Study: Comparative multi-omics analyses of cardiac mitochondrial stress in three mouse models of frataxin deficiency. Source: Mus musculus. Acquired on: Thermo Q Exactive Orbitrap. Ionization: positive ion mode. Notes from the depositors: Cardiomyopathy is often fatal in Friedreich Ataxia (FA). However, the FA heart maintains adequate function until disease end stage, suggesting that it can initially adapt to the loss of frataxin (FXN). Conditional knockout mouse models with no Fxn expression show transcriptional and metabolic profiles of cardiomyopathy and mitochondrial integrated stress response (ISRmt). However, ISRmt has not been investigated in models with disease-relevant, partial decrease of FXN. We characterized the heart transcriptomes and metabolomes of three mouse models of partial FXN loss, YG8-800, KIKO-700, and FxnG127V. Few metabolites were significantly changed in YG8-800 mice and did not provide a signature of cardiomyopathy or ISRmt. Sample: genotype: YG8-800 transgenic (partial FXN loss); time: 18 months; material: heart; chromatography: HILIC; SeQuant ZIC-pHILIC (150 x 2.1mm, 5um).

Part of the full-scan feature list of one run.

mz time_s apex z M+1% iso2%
137.046 385 1.1e7 1 6 -
159.028 385 5.4e6 1 5 -
200.054 385 1.1e6 1 8 -
175.002 385 1.0e6 1 7 7
295.066 385 9.1e5 1 10 -
181.009 385 5.5e5 1 6 -
123.055 392 1.1e6 - - -
114.091 392 9.3e5 - - -
118.122 396 1.1e6 1 6 -
128.953 396 5.5e5 - - -
76.076 397 9.2e5 - - -
144.102 398 2.2e6 1 8 -
118.086 398 1.3e6 - - -
76.076 401 5.7e6 - - -
178.122 401 8.0e5 1 11 -
166.086 402 1.3e7 1 11 -
120.081 402 4.2e6 - - -
81.045 402 1.5e6 - - -
262.164 403 5.1e6 1 13 1
210.050 405 7.3e5 1 9 -
151.144 407 2.4e7 1 0 -
76.076 407 1.3e7 1 4 -
152.147 407 1.6e6 1 2 -
76.076 410 1.1e7 1 4 -
118.086 411 1.3e6 - - -
215.139 411 1.2e6 1 11 -
196.133 414 2.2e6 1 11 -
81.045 414 1.5e6 - - -
204.123 417 3.8e8 1 10 1
407.238 417 6.5e6 1 20 2
226.105 417 2.9e6 1 11 -
205.121 417 1.3e6 - - -
145.049 417 7.0e5 1 4 -
432.270 417 6.4e5 1 19 -
123.055 419 1.1e6 - - -
144.102 419 9.3e5 - - -
85.028 419 8.2e5 1 3 -
132.102 420 2.0e7 1 0 -
83.060 420 5.1e6 1 6 -
86.096 420 1.9e6 1 6 -
133.105 420 1.1e6 1 7 -
204.139 420 6.2e5 - - -
321.201 424 7.0e5 1 15 -
158.154 425 9.2e5 - - -
182.048 425 6.1e5 - - -
118.086 429 8.8e7 1 0 -
176.139 429 6.7e6 1 7 -
119.089 429 4.9e6 1 2 -
257.147 429 1.1e6 1 12 -
136.076 429 6.0e5 1 10 -
140.068 430 2.6e6 1 6 -
137.046 433 2.1e7 1 6 -
218.138 433 2.5e6 1 11 1
269.087 435 7.8e6 1 10 1
559.150 435 2.4e6 1 24 4
537.168 435 1.2e6 1 23 5
220.118 436 8.4e6 1 9 1
242.099 436 6.7e6 1 9 1
291.069 437 8.8e6 1 10 1
332.096 437 1.4e6 1 13 1
123.055 437 1.0e6 - - -
248.149 440 4.7e7 1 12 1
132.102 440 1.2e7 1 6 -
155.054 440 2.2e6 1 3 -
307.043 440 1.9e6 - - -
86.096 440 1.3e6 1 5 -
212.128 445 5.6e5 1 11 -
176.128 446 1.2e7 1 8 -
83.060 447 3.5e6 - - -
162.076 447 1.2e6 1 7 -
83.060 450 2.9e6 - - -
138.055 451 6.4e6 1 7 -
128.953 451 5.3e5 - - -
166.086 454 5.3e6 - - -
171.076 454 9.2e5 1 8 -
83.060 456 3.3e6 - - -
81.045 456 1.5e6 - - -
166.086 458 6.5e6 1 10 -
141.066 460 8.8e5 1 7 -
132.102 463 5.8e5 - - -
205.097 464 3.1e6 1 11 -
244.092 464 2.2e6 1 10 47
188.070 464 2.0e6 1 12 -
112.050 464 1.5e6 1 5 -
266.074 465 3.0e6 1 10 1
171.113 467 6.9e5 - - -
150.058 468 1.0e7 1 5 5
133.032 468 1.2e6 1 5 3
180.032 472 8.2e5 1 5 4
141.066 477 1.2e6 1 6 -
196.097 481 2.3e6 1 11 -
227.086 483 2.5e6 1 6 -
104.070 483 1.6e6 1 4 -
171.113 485 8.3e5 - - -
176.128 487 5.5e6 1 9 1
130.086 487 2.3e6 1 6 -
83.060 492 2.6e6 - - -
246.094 492 6.0e5 1 7 -
104.107 496 2.1e6 - - -
184.064 496 1.0e6 1 5 5
119.089 496 6.3e5 - - -
189.073 497 1.2e6 1 7 -
104.107 498 4.8e6 - - -
118.086 501 1.6e7 1 6 -
170.092 501 2.7e6 1 9 1
72.081 501 8.9e5 1 5 -
104.107 502 1.4e7 - - -
117.074 502 1.6e6 1 3 3
124.087 502 6.7e5 1 6 -
160.097 503 2.5e6 1 7 -
165.051 503 1.3e6 - - -
116.070 505 2.8e7 1 0 -
241.154 505 4.3e6 1 12 1
83.060 505 3.6e6 - - -
186.087 505 7.1e5 1 8 -
168.102 505 6.3e5 1 11 -
117.074 506 1.6e6 1 3 -
306.080 506 1.0e6 1 11 -
205.118 506 5.5e5 1 9 -
104.107 510 3.0e7 1 6 -
83.060 516 4.0e6 - - -
229.154 517 1.8e8 1 12 1
230.152 517 1.3e6 - - -
251.136 517 1.0e6 1 11 -
229.164 519 1.1e6 1 13 100
123.055 524 9.9e5 - - -
160.125 524 7.6e5 - - -
83.060 527 3.9e6 - - -
122.081 528 7.7e5 - - -
160.133 530 2.8e8 1 9 -
162.112 530 2.5e8 1 8 1
104.107 530 8.5e6 - - -
321.238 530 3.8e6 1 20 -
184.094 530 1.9e6 1 7 -
323.217 530 1.3e6 1 16 -
163.109 530 8.8e5 1 10 -
182.115 530 5.4e5 - - -
83.060 532 3.9e6 - - -
319.259 532 1.5e6 1 19 -
161.130 532 9.9e5 - - -
160.126 533 2.0e6 - - -
162.105 533 1.9e6 - - -
146.117 534 1.2e7 1 8 2
265.212 534 4.3e6 1 11 -
168.102 534 4.1e6 1 10 -
162.106 534 1.5e6 - - -
160.128 534 1.3e6 - - -
104.103 534 5.6e5 - - -
263.232 535 8.7e5 1 20 -
104.107 537 1.4e8 1 6 -
171.149 537 1.3e6 - - -
163.133 537 1.1e6 - - -
105.104 537 5.9e5 - - -
165.051 538 2.1e6 1 10 14
124.076 538 1.4e6 1 8 -
182.081 539 3.9e6 1 10 -
136.076 539 6.1e5 1 9 -
170.092 541 9.9e5 - - -
86.096 543 1.7e6 1 8 -
206.077 543 7.9e5 - - -
126.102 545 8.2e6 - - -
106.086 545 2.7e6 - - -
357.213 549 4.3e6 1 17 2
139.050 549 1.2e6 1 7 -
127.106 549 5.5e5 1 2 -
170.092 552 2.7e7 1 8 -
106.086 552 6.8e6 1 4 -
118.086 556 4.5e6 1 5 1
81.045 556 1.1e6 - - -
125.071 556 6.2e5 1 7 -
204.098 557 1.1e6 1 8 -
175.107 558 1.1e6 1 7 -
171.113 561 6.1e5 - - -
123.055 562 9.4e5 - - -
176.128 563 2.6e6 1 9 -
234.077 563 1.1e6 1 7 4
163.133 563 1.0e6 - - -
171.113 565 8.2e5 - - -
162.112 567 2.7e6 - - -
104.070 570 1.1e6 - - -
132.077 574 1.6e7 - - -
171.149 574 9.9e5 - - -
123.055 578 1.0e6 - - -
262.128 579 9.0e6 1 12 1
276.191 580 5.7e5 1 12 -
133.074 582 3.1e6 - - -
90.055 582 1.1e6 - - -
786.163 583 2.0e6 1 35 9
114.066 585 1.5e6 - - -
241.129 585 9.5e5 1 14 -
280.091 589 1.3e6 1 10 -
114.066 590 3.3e6 - - -
258.110 591 4.7e7 1 9 1
132.067 591 1.4e6 - - -
389.179 592 5.3e6 1 12 1
132.036 592 6.6e5 - - -
132.072 595 7.8e6 - - -
132.083 595 3.2e6 - - -
72.055 595 7.3e5 - - -
87.079 595 7.0e5 - - -
